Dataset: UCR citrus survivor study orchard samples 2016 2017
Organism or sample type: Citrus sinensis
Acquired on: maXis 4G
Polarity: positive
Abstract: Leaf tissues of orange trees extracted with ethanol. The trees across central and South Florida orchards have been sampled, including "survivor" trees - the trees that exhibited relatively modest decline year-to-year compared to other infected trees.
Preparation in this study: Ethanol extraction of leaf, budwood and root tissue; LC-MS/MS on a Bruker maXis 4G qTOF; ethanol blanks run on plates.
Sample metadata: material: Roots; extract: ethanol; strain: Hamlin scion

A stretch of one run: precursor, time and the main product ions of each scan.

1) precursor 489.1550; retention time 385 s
MZ = { 175.0366, 187.0379, 203.0310, 203.0700, 204.0746, 227.0673, 245.0809, 246.0829, 259.0938, 272.0555, 486.1519 };
h = { 5, 7, 7, 66, 9, 5, 100, 14, 5, 7, 5 };

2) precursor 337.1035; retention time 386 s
MZ = { 128.9637, 149.1312, 161.1331, 177.1254, 197.0666, 219.1790, 233.9754, 234.0812, 260.9154, 267.0512, 289.1229, 307.1065, 312.0764, 312.9375, 321.0591, 324.0989, 335.2396, 337.1036 };
h = { 5, 7, 6, 6, 5, 7, 8, 6, 7, 8, 6, 7, 6, 5, 7, 8, 6, 100 };

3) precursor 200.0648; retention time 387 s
MZ = { 75.1023, 107.9727, 125.0047, 158.9625, 159.0368, 174.9801, 176.0090, 176.0399, 176.9841, 177.0507, 179.7920, 180.0534, 183.0791, 191.0615, 194.9694, 198.0180, 198.0635, 200.0670 };
h = { 37, 30, 36, 31, 27, 40, 55, 56, 56, 100, 29, 30, 38, 65, 49, 31, 39, 90 };

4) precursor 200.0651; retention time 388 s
MZ = { 140.9551, 155.0874, 158.0018, 158.9734, 159.0470, 163.1123, 170.0237, 175.9728, 176.0130, 176.0380, 176.9690, 177.0493, 185.0509, 186.0534, 189.0591, 191.0678, 194.9901, 197.0547 };
h = { 25, 40, 41, 23, 24, 27, 28, 47, 75, 31, 55, 100, 25, 39, 41, 44, 32, 25 };

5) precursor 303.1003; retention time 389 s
MZ = { 191.0592, 232.0412, 233.0383, 241.1593, 253.0443, 258.0767, 259.0946, 265.0775, 272.0830, 273.0761, 280.0854, 281.0359, 282.0685, 285.1096, 289.0940, 290.0801, 290.1292, 292.0996 };
h = { 22, 14, 15, 14, 15, 26, 19, 17, 18, 15, 39, 16, 14, 14, 100, 44, 15, 26 };

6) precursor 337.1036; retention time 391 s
MZ = { 83.0871, 85.0697, 93.0647, 107.0859, 125.0305, 211.1037, 228.0460, 242.8438, 249.0787, 268.0679, 296.1915, 306.3130, 310.0811, 310.9634, 315.0856, 320.0941, 335.1262, 337.1078 };
h = { 8, 11, 10, 9, 9, 9, 10, 8, 8, 9, 9, 14, 9, 10, 12, 11, 29, 100 };

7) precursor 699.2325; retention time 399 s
MZ = { 138.0599, 245.1177, 259.1614, 273.0673, 313.1465, 324.1208, 346.1031, 347.1102, 354.1277, 360.1415, 365.1353, 368.0463, 376.1101, 377.1215, 398.0885, 416.1048, 417.1059, 624.1920 };
h = { 13, 11, 14, 11, 13, 90, 57, 13, 18, 11, 100, 20, 33, 15, 18, 28, 15, 16 };

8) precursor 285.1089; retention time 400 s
MZ = { 81.0690, 134.0543, 181.0578, 213.0536, 240.9136, 249.0914, 265.0812, 268.1821, 272.1215, 273.0657, 274.1119, 274.3025, 275.1036, 280.8264, 281.1005, 283.0210, 283.0875, 285.1124 };
h = { 32, 35, 49, 28, 32, 36, 100, 39, 31, 65, 45, 32, 29, 37, 52, 29, 77, 57 };

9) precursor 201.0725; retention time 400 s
MZ = { 157.0509, 159.1315, 162.0471, 169.0448, 169.2185, 171.9055, 173.0933, 176.9763, 177.0477, 178.0571, 186.1378, 187.0625, 191.0522, 191.8623, 192.0747, 192.1523, 194.9906, 201.0720 };
h = { 5, 5, 7, 6, 5, 6, 6, 17, 5, 100, 6, 36, 5, 6, 5, 5, 7, 42 };

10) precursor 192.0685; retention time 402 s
MZ = { 110.0453, 116.0079, 146.0688, 150.0607, 162.0430, 163.0267, 165.0484, 168.9795, 170.9647, 178.0564, 178.1749, 179.0599, 182.0280, 187.0639, 189.0609, 189.2134, 190.0639 };
h = { 13, 18, 21, 8, 18, 17, 24, 16, 18, 100, 20, 54, 18, 37, 21, 24, 32 };

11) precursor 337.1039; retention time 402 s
MZ = { 85.0617, 124.9912, 141.0232, 145.1068, 170.1212, 175.1223, 181.0342, 187.0358, 195.0530, 207.0545, 211.0504, 221.1161, 231.0386, 256.0725, 265.0921, 280.1760, 285.9252, 337.1047 };
h = { 5, 5, 6, 8, 5, 5, 6, 5, 6, 5, 5, 5, 5, 5, 6, 8, 5, 100 };

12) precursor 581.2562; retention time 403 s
MZ = { 152.0410, 227.1251, 236.1537, 314.0785, 337.1006, 349.1431, 354.3573, 355.1327, 365.1458, 395.1617, 419.7900, 440.2005, 471.1817, 476.7705, 567.4050, 579.1912, 579.2544, 581.2587 };
h = { 2, 4, 2, 3, 6, 5, 2, 4, 3, 3, 2, 3, 3, 4, 2, 3, 38, 100 };

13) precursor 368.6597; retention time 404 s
MZ = { 95.0092, 95.0458, 142.0275, 195.0548, 198.0258, 212.0953, 236.8212, 239.0473, 264.0659, 267.1554, 278.3208, 280.9116, 309.0964, 335.1503, 339.0647, 340.0655, 349.2344, 357.1540 };
h = { 39, 26, 25, 100, 33, 31, 25, 27, 30, 27, 32, 32, 27, 27, 44, 32, 28, 74 };

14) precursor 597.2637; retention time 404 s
MZ = { 145.0984, 159.1150, 183.1148, 227.1405, 271.1726, 285.1503, 319.1327, 321.1869, 337.1026, 337.2686, 367.1898, 395.1845, 411.2129, 550.2841, 557.2255, 557.2755, 558.3012, 595.1943 };
h = { 8, 7, 11, 7, 7, 8, 12, 8, 18, 8, 47, 9, 8, 9, 9, 100, 17, 14 };

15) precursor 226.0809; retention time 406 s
MZ = { 113.9609, 148.9787, 160.9872, 175.0379, 184.9694, 185.0503, 187.0406, 187.0790, 189.0611, 194.0589, 200.0507, 201.0886, 203.0697, 206.0694, 212.0648, 213.0602, 215.0731, 224.0761 };
h = { 18, 20, 19, 100, 33, 19, 31, 26, 28, 21, 21, 27, 32, 36, 43, 34, 18, 38 };

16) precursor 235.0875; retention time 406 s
MZ = { 166.0457, 183.0282, 191.0467, 194.0546, 203.0645, 211.0412, 212.0697, 217.0786, 221.0737, 224.0807, 226.0811 };
h = { 6, 4, 7, 5, 93, 4, 100, 8, 9, 7, 23 };

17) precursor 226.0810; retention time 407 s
MZ = { 129.9845, 155.0820, 162.0043, 175.0425, 182.0482, 184.0344, 185.1216, 187.0414, 194.0311, 194.0597, 199.0737, 203.0660, 211.0775, 212.0705, 213.0616, 214.0496, 215.0747, 215.8769 };
h = { 20, 32, 20, 57, 31, 27, 24, 58, 26, 39, 21, 90, 34, 100, 36, 36, 43, 27 };

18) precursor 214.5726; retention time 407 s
MZ = { 124.0214, 130.0005, 143.0831, 146.0274, 174.0383, 184.0359, 185.0585, 187.0728, 189.0791, 191.0466, 193.0478, 194.0641, 197.0668, 197.0954, 199.0786, 203.0650, 212.0710, 213.0557 };
h = { 9, 7, 8, 8, 7, 7, 23, 7, 10, 7, 9, 20, 12, 8, 8, 63, 100, 12 };

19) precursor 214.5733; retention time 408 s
MZ = { 84.9581, 125.9862, 142.0255, 161.0446, 163.0453, 175.0393, 179.0858, 184.0526, 185.0540, 192.0934, 193.0584, 194.0624, 196.1888, 197.1917, 203.0657, 209.1006, 212.0670, 213.0568 };
h = { 19, 18, 11, 12, 12, 14, 12, 12, 26, 14, 21, 13, 15, 16, 89, 12, 100, 18 };

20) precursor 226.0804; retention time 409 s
MZ = { 113.9606, 115.0552, 131.0460, 159.0418, 175.0386, 180.0426, 180.9839, 184.9735, 187.0362, 203.0611, 209.0888, 211.0781, 212.0761, 213.7717, 214.0600, 215.0781, 224.0766, 226.0802 };
h = { 47, 64, 51, 84, 94, 57, 50, 43, 66, 61, 43, 47, 53, 54, 93, 100, 66, 57 };

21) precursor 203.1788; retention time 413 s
MZ = { 106.0689, 107.0525, 107.0828, 119.0583, 123.0817, 133.1039, 147.1129, 160.1245, 161.0373, 161.1357, 168.0580, 172.0375, 175.0443, 179.0003, 182.0481, 203.1769 };
h = { 17, 13, 29, 12, 8, 10, 13, 10, 21, 30, 18, 15, 13, 10, 16, 100 };

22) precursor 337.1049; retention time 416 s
MZ = { 164.1518, 168.0460, 173.0641, 177.0384, 189.0092, 195.0510, 209.0431, 218.0687, 237.1384, 241.0905, 263.1158, 273.0631, 288.1057, 293.8894, 300.9893, 314.0677, 335.1261, 337.1059 };
h = { 5, 5, 6, 5, 5, 10, 5, 7, 9, 13, 5, 5, 6, 5, 9, 5, 19, 100 };

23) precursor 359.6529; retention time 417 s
MZ = { 95.0484, 136.0469, 141.0249, 159.0337, 177.0449, 193.0999, 195.0540, 196.0570, 200.0600, 213.0731, 218.0681, 219.0695, 227.1453, 235.0835, 241.0854, 243.0969, 307.1235, 353.1718 };
h = { 19, 11, 21, 20, 62, 15, 99, 17, 46, 18, 100, 11, 15, 16, 30, 12, 13, 11 };

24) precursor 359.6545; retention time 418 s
MZ = { 135.0422, 159.0314, 177.0417, 179.0870, 195.0545, 200.0589, 218.0709, 219.0757, 234.0881, 241.0856, 243.0614, 244.0686, 265.0907, 285.1164, 286.1122, 294.1338, 325.1251, 357.2273 };
h = { 18, 38, 83, 11, 100, 25, 52, 10, 16, 13, 10, 10, 14, 11, 14, 19, 12, 9 };

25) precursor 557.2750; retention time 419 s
MZ = { 123.0835, 161.0601, 163.1467, 170.1021, 171.0792, 197.1005, 229.0841, 245.0665, 272.0596, 274.0705, 315.1373, 319.1393, 335.1628, 395.1808, 411.2119, 456.2203, 467.1770, 557.2759 };
h = { 20, 29, 17, 22, 18, 25, 17, 17, 19, 33, 17, 17, 19, 26, 24, 22, 17, 100 };

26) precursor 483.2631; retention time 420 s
MZ = { 132.0453, 146.0606, 158.0587, 167.0698, 181.0860, 182.0929, 196.1114, 200.1050, 201.1110, 222.0931, 243.0955, 244.0643, 258.9389, 266.1502, 272.0511, 273.1035, 395.2137, 483.2626 };
h = { 6, 5, 11, 10, 5, 6, 7, 100, 8, 5, 7, 8, 5, 8, 5, 6, 6, 8 };

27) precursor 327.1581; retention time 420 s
MZ = { 121.0279, 183.0749, 186.0356, 232.0814, 239.0741, 241.0489, 252.0895, 267.0522, 270.0939, 271.0975, 281.9054, 285.1071, 286.1144, 291.0900, 295.0803, 308.0326, 325.1281, 327.1627 };
h = { 50, 11, 10, 31, 11, 23, 10, 12, 16, 35, 11, 43, 13, 14, 16, 13, 34, 100 };

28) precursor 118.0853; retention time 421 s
MZ = { 76.9299, 118.0857 };
h = { 7, 100 };

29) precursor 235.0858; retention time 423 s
MZ = { 99.9845, 155.0889, 161.0471, 161.1221, 166.0245, 170.0202, 175.0335, 184.0385, 193.0421, 194.0632, 203.0365, 203.0644, 205.0459, 212.0499, 221.0716, 224.0786, 226.0812, 235.0834 };
h = { 14, 8, 8, 9, 19, 11, 100, 49, 26, 17, 11, 77, 8, 9, 8, 9, 15, 48 };

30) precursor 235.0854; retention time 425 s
MZ = { 99.9863, 166.1268, 166.1802, 175.0318, 183.0810, 184.0372, 193.0423, 194.0529, 195.0560, 203.0670, 206.0522, 211.0740, 212.0623, 214.7797, 214.7998, 215.0736, 221.0714, 235.0861 };
h = { 17, 16, 11, 91, 23, 47, 17, 28, 12, 84, 15, 14, 54, 15, 12, 11, 14, 100 };

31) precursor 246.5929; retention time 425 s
MZ = { 85.0998, 117.9993, 131.0502, 132.0503, 159.0489, 166.0294, 187.0428, 189.0521, 190.0579, 193.0269, 202.0488, 205.8036, 206.1264, 213.0525, 218.0826, 219.0777, 241.0462, 242.0512 };
h = { 17, 17, 35, 18, 18, 21, 17, 100, 27, 25, 23, 22, 30, 18, 21, 27, 17, 47 };

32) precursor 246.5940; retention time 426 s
MZ = { 131.0551, 150.1356, 159.0175, 166.0715, 175.0254, 189.0322, 189.0525, 193.0457, 205.1429, 206.0364, 212.0723, 213.0580, 214.0647, 215.0695, 221.0782, 225.1036, 244.9252, 245.0825 };
h = { 38, 17, 22, 20, 24, 24, 100, 22, 20, 20, 31, 24, 21, 24, 20, 25, 24, 48 };

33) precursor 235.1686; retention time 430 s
MZ = { 147.1129, 163.0730, 167.1202, 170.9601, 179.0802, 179.1080, 180.1141, 181.1116, 189.1641, 193.1164, 193.9483, 201.9199, 235.1663 };
h = { 4, 7, 3, 4, 4, 27, 3, 4, 5, 6, 5, 4, 100 };

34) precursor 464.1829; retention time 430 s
MZ = { 83.0872, 95.0836, 171.0791, 201.1624, 208.0332, 222.0848, 241.0898, 265.0817, 266.0808, 270.8714, 285.0530, 288.0862, 308.9389, 337.1071, 391.1174, 403.8849, 449.3084, 464.1808 };
h = { 7, 6, 7, 6, 8, 27, 7, 100, 19, 6, 6, 8, 8, 7, 6, 6, 9, 99 };

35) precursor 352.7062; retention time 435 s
MZ = { 109.0636, 139.1171, 159.0341, 168.9619, 186.0763, 195.0508, 214.1107, 255.1259, 261.1400, 271.1417, 276.3138, 281.1409, 314.1833, 323.1832, 324.0867, 339.1039, 339.1631, 342.6670 };
h = { 22, 30, 25, 23, 23, 40, 24, 26, 25, 21, 22, 22, 79, 100, 33, 43, 28, 27 };

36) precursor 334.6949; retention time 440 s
MZ = { 81.0693, 98.9760, 135.1184, 147.1169, 159.0323, 159.1135, 177.0424, 195.0536, 222.1079, 281.1576, 293.1604, 295.2411, 305.1797, 314.1797, 314.6805, 323.1964, 323.6868, 333.1216 };
h = { 18, 22, 17, 27, 31, 21, 36, 100, 19, 30, 20, 16, 20, 59, 23, 69, 27, 19 };

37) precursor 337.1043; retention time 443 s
MZ = { 122.1040, 133.1025, 147.1129, 159.0302, 174.0837, 177.0444, 195.0556, 197.1343, 208.0971, 276.1082, 314.1810, 314.6913, 315.1886, 323.1906, 323.6886, 324.1946, 335.2587, 337.1044 };
h = { 7, 8, 12, 13, 7, 23, 22, 8, 10, 8, 10, 14, 13, 7, 47, 15, 11, 100 };

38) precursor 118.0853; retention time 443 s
MZ = { 104.9351, 118.0844 };
h = { 12, 100 };

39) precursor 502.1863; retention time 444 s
MZ = { 119.0862, 233.0861, 241.0703, 243.1019, 258.0753, 259.0748, 284.0881, 286.0703, 287.0755, 288.0914, 363.2699, 381.2785, 423.1179, 484.1807, 499.2137, 502.1870 };
h = { 2, 5, 3, 2, 38, 9, 2, 51, 15, 4, 3, 7, 2, 4, 2, 100 };

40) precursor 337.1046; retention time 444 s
MZ = { 131.0820, 159.0321, 163.1463, 175.0252, 177.0441, 179.0802, 195.0521, 196.0570, 201.1594, 294.1628, 294.9130, 300.1778, 305.1897, 314.6865, 315.1870, 323.1894, 323.6899, 337.1047 };
h = { 11, 9, 11, 8, 20, 9, 22, 15, 10, 13, 11, 8, 10, 27, 24, 8, 38, 100 };

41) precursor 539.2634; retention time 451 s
MZ = { 85.0627, 95.0487, 128.0605, 143.0844, 171.0785, 179.0842, 209.0949, 213.1273, 229.0879, 250.1544, 272.0553, 279.1345, 295.1369, 359.1267, 396.1492, 437.1961, 537.3337, 539.2589 };
h = { 18, 19, 15, 23, 19, 16, 18, 18, 21, 15, 41, 15, 19, 15, 21, 22, 15, 100 };

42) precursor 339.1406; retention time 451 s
MZ = { 164.0835, 177.0425, 178.0178, 195.0532, 202.1041, 212.1149, 226.0720, 239.1470, 261.0318, 293.0633, 295.6880, 297.1872, 307.1859, 308.9077, 328.1107, 329.1188, 331.1456, 337.1048 };
h = { 12, 15, 15, 26, 15, 14, 15, 13, 13, 11, 11, 13, 11, 22, 18, 13, 14, 100 };

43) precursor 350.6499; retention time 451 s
MZ = { 95.0490, 98.8717, 159.0277, 165.1818, 177.0430, 195.0127, 195.0542, 200.0560, 213.0665, 218.0699, 219.0686, 225.0928, 236.0966, 248.0874, 271.1119, 285.1277, 290.1231, 349.1497 };
h = { 30, 22, 32, 22, 83, 20, 100, 17, 22, 73, 16, 21, 16, 17, 19, 42, 18, 44 };

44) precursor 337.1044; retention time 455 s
MZ = { 114.0462, 115.0038, 146.8774, 159.0424, 161.1289, 178.0766, 206.0328, 218.0896, 244.1429, 259.3051, 268.7986, 275.1584, 310.1082, 321.1447, 324.1119, 324.1640, 328.2273, 335.1236 };
h = { 47, 53, 46, 100, 51, 61, 49, 53, 58, 71, 53, 53, 47, 76, 51, 51, 49, 59 };

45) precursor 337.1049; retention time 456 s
MZ = { 147.1185, 155.0564, 161.1003, 224.1070, 231.1096, 254.9759, 276.9103, 278.9361, 287.1602, 290.9345, 298.1756, 315.1918, 316.1082, 326.6922, 326.9152, 329.3731, 333.8864, 337.1044 };
h = { 7, 7, 8, 8, 8, 7, 9, 8, 10, 8, 9, 11, 8, 7, 8, 7, 8, 100 };

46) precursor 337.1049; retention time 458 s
MZ = { 95.0840, 125.1373, 133.1069, 168.0796, 186.1010, 195.0556, 258.1454, 282.1657, 294.1360, 297.8888, 298.1756, 306.1077, 306.1766, 306.6837, 315.1861, 317.1461, 335.1215, 337.1030 };
h = { 9, 9, 8, 8, 10, 8, 10, 9, 9, 8, 9, 8, 18, 11, 13, 13, 17, 100 };

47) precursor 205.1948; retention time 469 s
MZ = { 79.0557, 84.9592, 93.0787, 95.0848, 109.0985, 121.0527, 121.0995, 123.1112, 135.0804, 135.1175, 141.9846, 147.0417, 149.1305, 172.0231, 188.0611, 194.1291, 202.0503, 205.1915 };
h = { 6, 11, 8, 17, 7, 13, 29, 7, 8, 7, 9, 9, 37, 11, 11, 13, 9, 100 };

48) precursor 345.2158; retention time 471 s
MZ = { 120.9649, 123.0408, 163.0708, 184.0757, 232.0167, 233.0944, 241.1352, 270.8465, 283.1437, 298.1454, 306.1874, 308.8976, 315.1842, 315.6977, 326.3245, 333.0891, 334.0982, 345.2161 };
h = { 40, 20, 25, 25, 15, 50, 15, 17, 19, 35, 15, 21, 16, 20, 16, 17, 20, 100 };

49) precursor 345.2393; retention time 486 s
MZ = { 81.0285, 125.0564, 147.0422, 163.0780, 175.0345, 199.0502, 214.0266, 224.0361, 231.0962, 243.1706, 268.8734, 284.1039, 296.0418, 299.1624, 305.1134, 327.1579, 334.1459, 340.1131 };
h = { 11, 75, 19, 11, 46, 13, 12, 12, 36, 100, 11, 13, 13, 43, 12, 22, 12, 14 };

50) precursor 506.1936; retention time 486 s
MZ = { 149.1305, 238.1564, 259.1007, 264.0972, 265.0827, 265.9887, 266.0894, 266.1547, 271.1014, 282.1154, 297.1134, 313.0842, 313.1448, 314.1466, 337.2810, 411.1826, 504.2313, 506.1924 };
h = { 4, 4, 5, 8, 40, 3, 3, 10, 5, 4, 4, 3, 13, 7, 3, 3, 4, 100 };

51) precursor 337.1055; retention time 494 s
MZ = { 161.1289, 163.1511, 176.0823, 204.0935, 213.0433, 258.9167, 264.0844, 291.1203, 295.1720, 299.9006, 304.1462, 306.1039, 306.6858, 315.1035, 317.1780, 319.0517, 319.3159, 337.1048 };
h = { 14, 11, 11, 11, 9, 9, 11, 10, 9, 9, 9, 13, 22, 9, 10, 12, 12, 100 };

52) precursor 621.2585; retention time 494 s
MZ = { 196.1093, 248.0975, 252.1390, 266.1537, 282.1508, 296.0921, 310.1060, 322.1072, 323.0769, 324.0840, 338.1026, 340.1150, 341.1234, 390.0923, 420.1443, 428.8405, 438.1487, 621.2620 };
h = { 8, 7, 18, 14, 8, 9, 18, 6, 7, 7, 55, 49, 8, 12, 20, 6, 6, 100 };

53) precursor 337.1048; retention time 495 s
MZ = { 96.0527, 147.0288, 160.0126, 192.9936, 193.1160, 197.0952, 231.1074, 285.0674, 287.0778, 293.9419, 295.1462, 301.1072, 305.1786, 307.2036, 308.0914, 312.3720, 324.0859, 337.1010 };
h = { 15, 10, 12, 12, 13, 11, 11, 12, 13, 15, 11, 10, 13, 10, 18, 12, 13, 100 };

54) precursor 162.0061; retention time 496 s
MZ = { 79.0533, 81.0683, 107.0819, 119.0468, 123.9462, 128.0140, 138.9893, 143.9895 };
h = { 49, 100, 43, 49, 41, 67, 49, 43 };

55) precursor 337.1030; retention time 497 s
MZ = { 161.0074, 187.1121, 195.1086, 203.1816, 221.0652, 255.0086, 255.9978, 262.9404, 298.8819, 300.9246, 303.9176, 306.1835, 306.6943, 307.1036, 308.0821, 324.0988, 335.1321, 337.1037 };
h = { 12, 9, 9, 10, 13, 13, 9, 10, 9, 9, 11, 18, 9, 10, 11, 21, 11, 100 };

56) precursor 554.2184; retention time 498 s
MZ = { 267.0538, 268.0612, 271.0925, 281.0704, 286.0699, 308.0550, 310.0703, 310.1064, 311.1129, 313.1454, 324.0826, 327.1534, 338.1017, 339.1049, 340.1077, 536.2009, 537.2146, 554.2173 };
h = { 1, 2, 2, 1, 2, 2, 3, 10, 3, 1, 2, 2, 11, 3, 1, 4, 2, 100 };

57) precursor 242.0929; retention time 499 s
MZ = { 115.9776, 119.0846, 143.0592, 159.0410, 174.0204, 177.0444, 178.0856, 182.0419, 189.0559, 191.0439, 195.0577, 195.0784, 198.1102, 200.2002, 203.1814, 210.0711, 218.0717, 219.0789 };
h = { 16, 18, 16, 21, 16, 23, 14, 32, 26, 24, 18, 15, 16, 75, 16, 100, 20, 56 };

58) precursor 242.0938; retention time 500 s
MZ = { 119.0843, 139.9603, 168.0442, 169.0720, 182.0386, 188.0726, 189.0525, 191.0472, 195.0522, 200.1970, 201.0667, 201.2063, 210.0738, 218.0654, 219.0774, 219.8215, 222.0860, 233.0872 };
h = { 13, 10, 13, 11, 25, 9, 26, 11, 27, 28, 21, 10, 100, 18, 26, 11, 22, 15 };

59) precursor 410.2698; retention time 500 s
MZ = { 86.0230, 121.0280, 164.0717, 180.0635, 181.0687, 182.0764, 211.0733, 248.1275, 342.2109, 349.1432, 355.1344, 364.1392, 366.1446, 373.1505, 375.6538, 385.1493, 397.1718, 410.2684 };
h = { 5, 14, 20, 82, 6, 5, 5, 4, 8, 4, 6, 12, 5, 7, 7, 7, 5, 100 };

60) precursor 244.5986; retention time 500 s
MZ = { 131.0483, 148.0466, 153.0400, 154.0749, 182.0421, 185.0519, 187.0361, 188.0689, 189.0504, 191.0460, 192.0553, 195.0840, 201.0679, 210.0712, 219.0793, 222.0837, 231.0871, 242.0948 };
h = { 19, 11, 12, 8, 58, 9, 9, 11, 15, 32, 9, 8, 32, 100, 23, 22, 9, 49 };
